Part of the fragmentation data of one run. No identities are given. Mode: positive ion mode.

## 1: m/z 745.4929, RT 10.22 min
"Product m/z","Abund"
"109.1030","95"
"121.0981","79"
"148.9981","417"
"167.0071","67"
"184.0776","98"
"195.0036","986"
"196.0069","104"
"306.2807","62"
"308.2935","142"
"310.3073","98"
"339.2849","109"
"551.5135","195"
"575.5081","308"
"577.5221","276"
"578.5201","93"
"597.4918","124"
"598.4901","77"
"601.5212","172"
"603.5311","283"
"604.5316","117"
"605.5504","1000"
"606.5565","256"
"607.5562","122"
"617.4594","84"
"619.4717","378"
"620.4741","244"
"742.4490","77"
"743.4623","136"

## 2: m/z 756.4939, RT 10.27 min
"Product m/z","Abund"
"184.0744","1000"
"185.0794","33"
"571.4720","95"
"572.4784","34"
"733.4986","23"
"756.4930","473"

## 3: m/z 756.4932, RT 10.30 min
"Product m/z","Abund"
"87.0434","25"
"184.0739","874"
"185.0783","31"
"533.3286","18"
"571.4753","89"
"572.4691","20"
"733.4936","49"
"733.9945","26"
"734.5108","19"
"756.4912","1000"

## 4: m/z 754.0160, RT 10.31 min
"Product m/z","Abund"
"184.0742","1000"
"417.2516","206"
"475.2865","177"
"571.4688","823"
"572.4700","216"
"578.5165","349"
"579.5323","197"
"591.3865","165"
"733.5035","259"
"733.9908","268"

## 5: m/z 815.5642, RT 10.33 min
"Product m/z","Abund"
"175.1355","15"
"184.0733","339"
"185.0769","25"
"280.2643","12"
"298.2713","31"
"306.2781","11"
"337.1039","20"
"389.2523","12"
"447.2830","14"
"448.2970","11"
"460.3278","16"
"621.4223","10"
"622.4272","11"
"654.6030","16"
"812.6208","37"
"813.5652","10"
"813.6160","25"
"815.5622","1000"

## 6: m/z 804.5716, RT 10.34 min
"Product m/z","Abund"
"115.0757","43"
"117.0914","101"
"146.9830","57"
"157.1058","32"
"157.1209","36"
"175.1337","63"
"184.0734","1000"
"185.0801","72"
"186.1256","42"
"233.1760","52"
"313.2017","27"
"331.2137","53"
"371.2402","34"
"387.2359","27"
"389.2511","103"
"447.2935","97"
"448.2905","27"
"503.3175","30"
"505.3355","98"
"563.3771","125"
"564.3750","28"
"621.4188","79"
"625.5159","37"
"679.4670","83"
"737.5022","69"
"749.5164","61"
"795.5538","47"
"801.6915","46"

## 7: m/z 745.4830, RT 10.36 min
"Product m/z","Abund"
"148.9973","1000"
"167.0088","78"
"184.0729","40"
"195.0032","347"
"337.2802","35"
"339.2895","37"
"465.2383","113"
"467.2539","61"
"483.2608","40"
"551.5006","43"
"552.5115","64"
"575.5072","128"
"576.5161","58"
"577.5260","105"
"591.3693","31"
"597.4916","284"
"598.4961","71"
"599.4985","32"
"603.5307","97"
"605.5544","280"
"606.5179","33"
"606.5583","144"
"619.4673","722"
"620.4784","269"
"621.4844","48"
"637.4895","41"
"743.4565","73"
"745.4811","937"

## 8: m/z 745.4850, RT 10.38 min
"Product m/z","Abund"
"81.0698","56"
"87.0426","37"
"109.0979","39"
"148.9974","1000"
"167.0090","73"
"195.0031","325"
"310.3109","47"
"339.2855","36"
"465.2375","106"
"466.2471","38"
"467.2561","65"
"551.5070","91"
"573.4895","44"
"575.5021","97"
"576.5165","61"
"577.5225","126"
"597.4930","332"
"598.4874","139"
"603.5414","83"
"604.5328","43"
"605.5490","267"
"606.5527","117"
"619.4709","727"
"620.4742","338"
"621.4757","117"
"637.4820","60"
"742.4326","49"
"745.4805","846"

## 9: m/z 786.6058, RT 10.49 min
"Product m/z","Abund"
"184.0738","1000"
"185.0761","54"
"597.4885","23"
"598.4902","27"
"786.6026","102"

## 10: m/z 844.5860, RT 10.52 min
"Product m/z","Abund"
"117.0907","18"
"124.0865","24"
"184.0751","39"
"186.1248","16"
"233.1725","21"
"273.1874","16"
"389.2529","25"
"447.2950","14"
"505.3366","21"
"597.4922","49"
"621.4200","16"
"679.4614","20"
"737.4910","21"
"844.5826","1000"

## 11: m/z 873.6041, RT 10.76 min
"Product m/z","Abund"
"99.0797","11"
"175.1322","15"
"177.1173","15"
"186.1246","23"
"331.2161","14"
"389.2560","21"
"447.2909","21"
"505.3384","19"
"563.3776","19"
"597.4938","44"
"621.4122","27"
"622.4268","15"
"679.4625","18"
"795.5474","12"
"854.5898","13"
"873.6025","1000"

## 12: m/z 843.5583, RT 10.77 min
"Product m/z","Abund"
"87.0461","14"
"124.0879","17"
"184.0744","20"
"200.1205","17"
"359.2032","15"
"417.2449","21"
"475.2836","26"
"476.2982","13"
"533.3257","32"
"591.3671","19"
"597.4966","27"
"598.5004","20"
"649.4161","28"
"707.4501","21"
"765.4783","23"
"820.5491","27"
"821.0692","13"
"823.5403","17"
"841.0717","15"
"843.5568","1000"

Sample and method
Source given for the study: food metagenome
MS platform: maXis
Sample: treatment: raw; method: C18 RP-UHPLC, maXis Impact QTOF, positive mode; extract: ethanol; material: pineapple
Data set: Qiime2 Metabolomics Plugin - Tutorial - Categorical Data
Accession: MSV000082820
